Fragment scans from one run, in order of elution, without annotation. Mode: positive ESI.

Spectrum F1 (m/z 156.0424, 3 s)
m/z (Th)	156.0421	113.9638	72.9374	74.0968	131.9740	142.9669	90.9476	115.9639	132.9778	114.9652	54.0067	53.0445
abundance	100	31	30	19	10	6	6	6	5	5	5	5

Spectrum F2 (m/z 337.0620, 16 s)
m/z (Th)	337.0618	204.0245	132.0033	279.0561	203.0768	175.0455	138.0525	146.0188	217.0560	233.0513	178.0088	247.0666	221.0876	62.9822	160.0345	261.0462	164.0293	265.0644	235.0669	221.0520	189.0617	134.0188	182.0426	80.9481	72.0811	293.0714	140.0681	104.9923	190.0078	77.9693
abundance	100	30	16	16	14	10	7	7	6	6	6	6	5	4	4	3	3	2	2	2	2	2	1	1	1	1	1	1	1	1

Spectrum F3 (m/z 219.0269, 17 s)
m/z (Th)	82.9451	159.0507	98.9755	116.9859	177.0610	90.9768	134.9966	62.9821	158.9964	116.9976	177.0194	135.0065	84.0811	130.0863	87.9771	158.9312	177.0061	80.9479	176.9245	194.9351	103.9514
abundance	100	57	56	40	39	23	21	14	6	5	5	5	5	5	5	4	4	4	4	4	4

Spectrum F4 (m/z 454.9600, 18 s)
m/z (Th)	396.9910	418.9820	80.9481	96.9219	112.8952	239.1845	364.8372
abundance	100	47	43	15	3	3	2

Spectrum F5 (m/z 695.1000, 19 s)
m/z (Th)	359.0441	337.0626	269.0486	204.0251	403.0082	301.0403	132.0033	112.8956	329.2935	240.9193	293.9032	54.9693
abundance	100	70	38	24	13	8	6	6	6	6	6	5

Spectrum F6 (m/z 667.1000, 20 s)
m/z (Th)	375.0123	315.0797	331.0543	353.0329
abundance	100	76	11	2

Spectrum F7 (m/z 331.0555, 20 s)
m/z (Th)	331.0522	287.0548	225.0548	243.0653	56.9653	269.0446	305.0654	199.0753	261.0761	164.0233	181.0650	197.0599	217.0859	231.0657	125.1076	251.0329	201.0546	142.0177	144.0332	200.0230	72.9600	128.0022	172.0284	109.9916	124.0072	156.0333	146.0127	213.0545	130.0178	199.0391	183.0440	227.0349	190.0393	160.0282	216.0185	245.0439
abundance	100	81	58	51	35	33	26	17	11	10	8	7	7	7	7	7	7	7	6	6	5	5	5	5	4	4	4	4	3	3	3	3	3	2	2	2

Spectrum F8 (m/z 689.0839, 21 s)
m/z (Th)	315.0795	353.0352	396.9951	337.0599	257.0753	316.0822	182.0424
abundance	100	38	13	3	2	2	2

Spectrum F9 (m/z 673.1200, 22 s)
m/z (Th)	337.0623	315.0799	381.0264	204.0243	199.9905	203.0780	279.0567	132.0040	338.0667	247.0671
abundance	100	85	43	14	11	5	4	4	3	3

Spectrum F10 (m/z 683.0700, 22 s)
m/z (Th)	390.9832	315.0801	408.9844	72.0811	91.9140	340.8279	228.1497	106.9763	93.1002	109.0167
abundance	100	42	25	9	8	6	6	6	5	5

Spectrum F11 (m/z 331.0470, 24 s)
m/z (Th)	287.0549	331.0499	243.0653	225.0549	269.0446	56.9653	305.0656	199.0755	261.0763	164.0230	125.1074	142.0179	200.0227	251.0338	231.0656	217.0862	201.0549	197.0598	181.0655	172.0275	72.9599	183.0443	146.0126	288.0581	128.0018	213.0543	144.0332	160.0282	130.0175	109.9914	245.0447	156.0334	199.0391	162.0076	182.0337	157.0284
abundance	100	91	65	62	43	36	30	21	13	11	10	8	8	8	8	7	7	6	6	6	6	5	5	5	5	5	5	5	4	4	4	4	4	4	3	3

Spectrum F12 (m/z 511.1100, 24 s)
m/z (Th)	331.0444	287.0549	243.0656	305.0645	225.0546	105.9194	56.9654	228.1232	146.8272
abundance	100	47	17	14	12	7	7	7	7

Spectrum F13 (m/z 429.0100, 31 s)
m/z (Th)	331.0450	136.0618	287.0548	243.0646	305.0650	269.0435	225.0554	137.0662	348.0675	379.6834	226.0825	128.0751
abundance	100	96	50	26	17	14	14	7	4	4	4	3

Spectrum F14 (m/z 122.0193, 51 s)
m/z (Th)	122.0193	72.9375	97.0078	90.9479	99.0035	78.9974	113.9638	56.0496	98.9777	53.0390
abundance	100	25	23	11	3	2	2	1	1	1

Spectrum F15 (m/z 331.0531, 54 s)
m/z (Th)	331.0517	287.0558	243.0655	225.0543	269.0440	56.9654	305.0662	164.0232	199.0754	261.0755	288.0607	200.0221	217.0495	146.1015	197.0597	79.0430
abundance	100	86	67	61	45	34	30	15	14	11	11	8	7	7	6	6

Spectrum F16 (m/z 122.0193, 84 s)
m/z (Th)	122.0193	72.9373	97.0076	116.9661	90.9480	99.0032	120.0242	55.9347	90.9423	80.0287
abundance	100	25	22	8	7	3	2	2	2	1

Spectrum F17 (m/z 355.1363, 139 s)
m/z (Th)	355.1370	190.1226	191.1260	307.9472	221.2262	269.2624
abundance	100	15	7	7	7	7

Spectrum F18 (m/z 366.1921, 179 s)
m/z (Th)	366.1914	220.1327	69.0340	105.0528	270.8773
abundance	100	39	13	6	6

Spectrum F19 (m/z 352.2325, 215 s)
m/z (Th)	352.2332	292.1994	249.1933	79.9322	58.9487	62.8940
abundance	100	81	29	4	4	4

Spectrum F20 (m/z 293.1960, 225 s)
m/z (Th)	160.0604	132.0656	264.0150	81.9531
abundance	100	70	8	6

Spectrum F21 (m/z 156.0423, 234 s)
m/z (Th)	156.0423	72.9374	113.9637	90.9478	130.0630	74.0967	115.9641	131.9746	79.9534
abundance	100	40	40	12	11	11	10	9	6

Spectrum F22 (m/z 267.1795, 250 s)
m/z (Th)	267.1791	207.1470	83.0217	208.1499	147.8290
abundance	100	26	16	2	1

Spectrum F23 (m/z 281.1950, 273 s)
m/z (Th)	281.1945	221.1625	83.0218	226.0139	216.8504	201.1681	188.2333	98.0283	110.9537	64.9445
abundance	100	34	11	7	7	6	6	6	6	6

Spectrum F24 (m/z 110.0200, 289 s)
m/z (Th)	87.0041	72.9374	67.0546	96.0095	90.9478	69.0451	77.9992	55.0548	105.0030	100.0241
abundance	100	17	9	9	7	4	3	3	3	2

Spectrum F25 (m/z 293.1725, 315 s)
m/z (Th)	293.1722	160.0605	132.0656	275.2028	267.2849	57.0140
abundance	100	18	6	5	4	3

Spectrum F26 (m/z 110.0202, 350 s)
m/z (Th)	87.0042	96.0093	72.9374	67.0547	77.9991	90.9475	69.0451
abundance	100	17	15	9	7	6	2

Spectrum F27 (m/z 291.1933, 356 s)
m/z (Th)	291.1932	121.1014	93.0699	81.0698	135.1168	107.0855	238.2018	145.8103	67.0548	58.9084
abundance	100	12	8	8	6	6	6	5	5	4

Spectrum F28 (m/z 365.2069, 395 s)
m/z (Th)	365.2064	62.9823	347.1978	253.0828	225.0871	172.0468	327.9377	295.1351	226.0655	91.9144	65.9174
abundance	100	10	5	3	3	3	2	2	2	2	2

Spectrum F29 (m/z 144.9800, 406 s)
m/z (Th)	121.9662	62.9295	103.9556	144.9824	84.9598
abundance	100	17	14	3	2

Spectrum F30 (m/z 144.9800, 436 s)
m/z (Th)	121.9663	62.9295	103.9556	144.9821
abundance	100	19	14	4

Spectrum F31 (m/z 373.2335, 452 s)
m/z (Th)	373.2329	139.8346	69.8950	68.9362
abundance	100	4	4	3

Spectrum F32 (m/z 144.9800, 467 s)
m/z (Th)	121.9662	62.9295	103.9556	144.9823
abundance	100	19	13	3

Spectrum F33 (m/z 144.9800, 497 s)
m/z (Th)	121.9662	62.9295	103.9556	144.9823
abundance	100	18	14	3

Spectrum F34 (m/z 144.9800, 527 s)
m/z (Th)	121.9662	62.9295	103.9556	144.9821
abundance	100	18	14	3

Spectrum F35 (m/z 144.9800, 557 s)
m/z (Th)	121.9662	62.9295	103.9556	144.9822
abundance	100	21	14	4

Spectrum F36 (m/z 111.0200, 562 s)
m/z (Th)	69.0452	83.0605	70.0291	70.0656	93.0447	71.0606	51.9488
abundance	100	94	93	69	52	46	36

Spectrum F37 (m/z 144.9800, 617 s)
m/z (Th)	121.9663	62.9294	103.9556	120.9649	144.9822
abundance	100	15	10	6	3

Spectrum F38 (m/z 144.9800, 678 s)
m/z (Th)	121.9662	62.9295	103.9557
abundance	100	20	12

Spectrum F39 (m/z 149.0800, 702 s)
m/z (Th)	149.0824	107.0605	108.0560
abundance	100	5	4

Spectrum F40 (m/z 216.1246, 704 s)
m/z (Th)	216.1270	134.0710	175.0988	181.1291
abundance	100	14	6	6

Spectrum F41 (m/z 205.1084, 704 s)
m/z (Th)	113.9638	131.9744	205.1092	163.0976	72.9373	154.9907	164.0814	123.0554	189.1166	187.0988	139.8533	68.9216
abundance	100	43	36	25	5	5	4	4	3	3	3	2

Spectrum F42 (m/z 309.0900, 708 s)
m/z (Th)	268.0616	227.0355	309.0882	229.0147	228.0193	210.0089	204.0193	121.9659	186.9923	269.0664	138.9926	251.0349	245.0456
abundance	100	13	12	11	9	4	4	4	4	3	3	2	2

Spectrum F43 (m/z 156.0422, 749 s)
m/z (Th)	156.0422	72.9374	113.9640	132.9587	142.9673	131.9744	90.9479	150.9687	74.0967	130.0629	114.9648	147.0011	61.0896
abundance	100	44	27	24	14	12	12	10	10	9	7	6	5

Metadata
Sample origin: Mus musculus
Instrument: Q Exactive
Preparation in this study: Plasma extracted with 80% methanol, lyophilized, resuspended in 50% methanol; 5 µL injected on C18 reverse-phase UHPLC, Q Exactive, positive mode, data-dependent MS/MS.
Social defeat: no (home cage control)
Method: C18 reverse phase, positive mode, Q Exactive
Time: day 64
Strain: C57BL/6N
Material: blood plasma
Latitude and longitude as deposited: 40.10 N, 107.25 W
Treatment: vehicle (borate-buffered saline)
Setting: chronic disruption of rhythms
Data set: ONR Primary - plasma
